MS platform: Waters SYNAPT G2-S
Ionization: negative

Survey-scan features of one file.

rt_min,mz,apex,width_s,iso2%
1.92,204.981,5.4e5,4,3
1.92,272.060,6.8e4,3,-
1.92,216.981,6.6e4,3,-
1.92,125.024,4.1e4,4,-
1.92,409.082,3.4e4,3,-
1.92,276.055,1.9e4,3,-
1.92,345.041,1.5e4,3,-
1.92,270.008,8.5e3,4,-
1.92,407.066,7.2e3,6,-
1.93,258.992,7.2e4,4,2
1.93,302.035,2.1e4,3,-
1.93,179.035,9.9e3,5,-
1.93,274.040,7.7e3,3,-
1.93,152.035,7.2e3,6,-
1.93,308.118,5.9e3,4,-
1.95,286.003,8.3e4,3,-
1.95,238.076,2.4e4,5,-
1.95,315.073,1.7e4,4,-
1.95,162.056,6.0e3,4,-
1.97,188.986,2.9e6,4,3
1.97,109.029,3.1e5,4,-
1.97,371.099,8.5e3,6,-
1.99,329.031,5.4e4,3,-
1.99,187.007,2.0e4,4,30
1.99,181.050,1.3e4,5,-
1.99,304.050,1.2e4,5,-
1.99,509.041,9.8e3,5,-
1.99,593.153,6.1e3,3,-
1.99,263.023,6.0e3,4,-
2.00,144.045,4.4e4,4,-
2.00,324.073,2.8e4,4,-
2.00,303.019,1.6e4,4,-
2.00,277.003,8.9e3,4,-
2.00,188.035,8.8e3,4,-
2.00,335.136,7.9e3,5,-
2.00,300.019,7.4e3,4,-
2.00,148.040,6.1e3,4,-
2.02,227.998,2.5e4,4,-
2.02,379.035,1.0e4,5,-
2.02,230.013,6.8e3,4,-
2.02,137.024,6.2e3,5,-
2.02,306.102,6.0e3,5,-
2.02,274.987,5.8e3,5,-
2.02,215.997,5.3e3,5,-
2.05,242.997,2.1e5,4,3
2.05,261.008,1.1e5,5,-
2.05,204.981,6.7e4,5,4
2.05,163.040,5.6e4,4,-
2.05,285.062,2.8e4,4,-
2.05,278.107,2.3e4,5,-
2.05,119.050,1.1e4,4,-
2.05,621.112,6.4e3,6,-
2.05,125.024,6.2e3,5,-
2.05,156.066,5.3e3,6,-
2.07,172.992,1.3e6,3,3
2.07,273.008,3.2e5,3,2
2.07,247.029,1.1e5,5,3
2.07,193.051,6.7e4,3,-
2.07,167.071,1.0e4,5,-
2.07,350.129,7.2e3,5,-
2.07,134.037,6.9e3,3,-
2.07,178.027,6.7e3,3,-
2.07,212.002,6.0e3,5,-
2.08,188.986,7.7e5,4,3
2.08,336.073,1.6e5,4,-
2.08,275.023,1.2e5,4,3
2.08,109.029,8.1e4,4,-
2.08,258.992,7.6e4,4,3
2.08,242.049,3.2e4,3,-
2.08,179.035,1.9e4,4,-
2.08,175.025,1.6e4,4,-
2.08,113.024,1.0e4,4,-
2.08,292.087,8.3e3,5,-
2.10,272.060,4.2e4,3,-
2.10,160.040,3.5e4,7,-
2.10,341.089,1.7e4,5,-
2.10,293.124,1.2e4,4,-
2.10,233.013,1.2e4,4,-
2.10,525.036,1.1e4,5,-
2.10,270.992,8.6e3,4,-
2.10,333.030,6.1e3,3,-
2.12,654.113,4.9e4,3,-
2.12,313.087,2.7e4,3,-
2.12,158.082,1.6e4,5,-
2.13,245.013,5.7e6,4,4
2.13,165.056,1.5e5,4,-
2.13,239.997,4.0e4,5,4
2.13,121.066,2.3e4,4,-
2.13,513.016,2.3e4,4,-
2.13,203.002,1.7e4,3,-
2.13,119.050,1.0e4,6,-
2.13,218.997,8.4e3,4,-
2.13,528.990,6.4e3,3,-
2.15,294.102,3.0e4,3,-
2.15,433.116,1.5e4,4,-
2.15,455.070,1.5e4,4,-
2.15,291.103,1.0e4,4,-
2.17,656.179,6.1e4,3,-
2.17,443.169,2.3e4,3,-
2.17,689.190,1.9e4,4,-
2.17,135.045,8.4e3,11,-
2.19,212.003,1.8e6,6,3
2.19,305.071,7.5e4,5,5
2.19,242.997,6.3e4,5,-
2.19,215.002,4.0e4,5,-
2.19,252.088,2.0e4,5,-
2.19,132.045,9.4e3,6,-
2.19,480.006,8.3e3,6,13
2.19,446.995,7.3e3,5,-
2.19,600.178,6.3e3,4,-
2.20,172.991,2.3e5,6,-
2.20,387.167,4.2e4,4,-
2.20,403.198,1.4e4,5,-
2.20,174.987,6.6e3,6,-
2.23,308.099,5.5e4,5,-
2.23,308.078,1.5e4,4,-
2.23,341.089,1.4e4,4,-
2.23,234.081,1.0e4,4,-
2.23,261.089,9.1e3,5,-
2.25,338.089,2.0e5,3,-
2.25,401.158,3.5e4,3,-
2.25,113.024,1.0e4,9,-
2.25,363.167,5.6e3,6,-
2.25,246.992,5.3e3,5,-
2.27,431.193,9.4e3,4,-
2.27,389.183,6.3e3,4,-
2.28,242.013,1.8e5,4,4
2.28,162.056,5.8e4,4,-
2.28,269.114,4.9e4,3,-
2.28,399.167,2.3e4,4,-
2.28,210.077,1.4e4,5,-
2.28,287.126,8.8e3,5,-
2.28,402.183,7.5e3,7,-
2.30,178.051,4.9e5,4,-
2.30,134.061,9.3e4,4,-
2.30,319.140,6.2e4,4,-
2.30,222.081,2.2e4,4,-
2.30,175.025,1.8e4,9,-
2.30,415.162,1.1e4,4,-
2.32,429.084,2.4e5,3,2
2.32,404.194,2.0e5,4,-
2.32,859.176,1.3e5,3,-
2.32,253.051,1.1e5,3,-
2.32,287.023,3.6e4,4,-
2.32,353.034,1.5e4,5,5
2.32,642.094,9.9e3,3,-
2.32,289.039,9.9e3,4,-
2.32,527.051,6.8e3,4,-
2.33,295.130,2.5e5,4,-
2.33,725.223,7.6e3,3,-
2.33,273.091,5.3e3,4,-
2.35,332.082,2.8e4,4,-
2.35,401.182,2.7e4,5,-
2.35,387.167,2.5e4,3,-
2.35,129.055,8.3e3,4,-
2.37,348.088,1.4e5,5,-
2.37,708.131,7.0e4,4,-
2.37,593.089,3.1e4,5,-
2.37,741.141,2.9e4,5,-
2.37,495.121,9.8e3,4,-
2.37,164.071,7.8e3,5,-
2.39,371.136,3.6e4,4,-
2.39,337.039,1.4e4,10,-
2.39,213.076,5.6e3,5,-
2.41,256.065,1.3e4,4,-
2.41,483.098,7.2e3,5,-
2.43,404.193,2.2e5,4,-
2.43,617.204,2.5e4,6,-
2.43,650.214,8.9e3,6,-
2.43,236.060,6.3e3,8,-
2.43,301.141,6.2e3,3,-
2.43,259.028,5.5e3,5,-
2.45,180.066,5.5e3,4,-
2.47,250.072,2.4e4,4,-
2.47,293.016,1.9e4,5,11
2.48,218.997,5.4e4,4,4
2.48,295.130,7.2e3,4,-
2.50,299.078,2.1e4,4,-
2.50,243.124,6.3e3,4,-
2.52,644.111,5.4e3,3,-
2.53,431.100,2.3e5,4,3
2.53,863.207,4.3e4,4,-
2.53,529.067,2.1e4,4,-
2.53,255.067,2.0e4,4,-
2.53,253.036,2.0e4,3,-
2.53,172.098,1.7e4,4,-
2.53,435.142,1.6e4,4,-
2.53,175.025,1.0e4,5,-
2.53,146.061,9.8e3,5,-
2.53,190.051,9.4e3,5,-
2.53,130.998,8.7e3,3,-
2.53,121.029,8.5e3,4,-
2.53,130.087,7.2e3,4,-
2.53,551.049,5.5e3,4,-
2.55,192.067,7.5e4,5,-
2.55,293.064,4.4e4,4,-
2.55,471.163,6.6e3,3,-
2.55,225.113,5.4e3,5,-
2.57,203.002,1.5e5,9,3
2.57,307.140,5.2e4,5,2
